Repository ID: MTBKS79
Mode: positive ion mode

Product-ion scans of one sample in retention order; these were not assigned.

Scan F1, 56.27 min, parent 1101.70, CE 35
665.22	100
647.39	29
1083.54	25
1043.45	17
485.31	15
607.33	8
486.26	7
892.44	6
891.35	5
970.61	5
514.27	4
391.38	4
504.31	3
536.32	3
834.47	3
339.18	3
988.60	2
632.28	2

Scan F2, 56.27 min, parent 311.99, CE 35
284.04	100
269.93	59
246.08	58
248.10	33
203.97	23
283.02	16
247.12	15
211.06	8
206.09	8
245.25	7
210.06	6
177.05	5
269.08	4
209.09	4
249.02	4
182.11	3
179.01	3
205.25	3

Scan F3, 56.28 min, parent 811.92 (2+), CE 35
736.76	100
737.55	49
680.26	44
788.56	23
681.01	23
1165.57	19
723.14	15
793.77	11
666.31	10
1066.51	9
802.16	9
1222.58	9
1166.56	7
1164.57	7
667.05	6
728.44	5
789.52	5
995.47	5

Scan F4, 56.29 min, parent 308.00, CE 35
280.04	100
244.07	90
266.03	55
202.06	28
245.08	13
175.06	10
209.10	9
208.06	7
238.05	4
180.11	4
222.94	3
216.06	2

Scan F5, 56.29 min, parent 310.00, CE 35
281.97	100
246.05	55
267.93	54
244.05	27
203.96	19
201.97	9
245.08	9
247.13	7
209.12	5
208.09	5
177.03	5
174.99	3
210.07	3
211.08	3
180.13	3
224.93	2
240.07	2

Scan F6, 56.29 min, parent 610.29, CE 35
448.20	100
397.22	96
398.20	33
449.29	33
577.30	21
195.13	15
436.22	14
578.26	12
365.21	12
368.17	11
236.15	8
366.25	8
592.30	5
369.22	3
437.16	3
196.24	3
434.20	2
192.14	2

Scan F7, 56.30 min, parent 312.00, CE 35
283.99	100
246.06	64
269.99	54
248.13	30
204.06	17
247.10	11
205.94	9
283.18	7
211.08	7
177.06	7
210.07	5
249.14	4
241.94	4
178.92	3
208.04	3
226.88	2

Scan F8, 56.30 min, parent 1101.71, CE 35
665.33	100
1083.62	26
647.40	25
1043.44	19
485.28	16
607.37	12
892.30	8
486.27	8
632.29	6
339.28	6
745.34	6
504.25	5
970.56	5
988.54	4
891.44	4
514.30	3
391.34	3
619.28	3

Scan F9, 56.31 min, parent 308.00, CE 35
280.01	100
244.04	88
266.01	56
201.99	32
245.13	13
209.08	9
208.08	7
174.98	7
180.10	3
237.92	3
216.07	2
223.06	2

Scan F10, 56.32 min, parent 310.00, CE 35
281.93	100
246.08	53
267.97	51
244.06	27
203.98	17
202.02	10
245.13	8
247.10	8
209.09	7
208.06	5
177.07	4
210.10	3
175.10	3
211.10	3
239.96	3
224.98	3
180.17	2

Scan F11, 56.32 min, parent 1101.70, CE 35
665.22	100
1083.56	34
647.30	32
485.31	20
1043.54	15
607.28	10
891.47	8
486.29	7
892.50	7
970.42	6
504.36	5
339.21	5
988.51	5
745.32	4
598.27	3
1073.45	3
632.24	3
730.38	3

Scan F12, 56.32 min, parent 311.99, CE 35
283.98	100
246.02	50
269.95	45
248.04	29
203.92	20
247.11	10
211.14	6
206.08	6
269.21	4
177.08	4
210.20	4
249.02	3
241.99	3
209.11	3
182.18	3
179.04	2
208.14	2
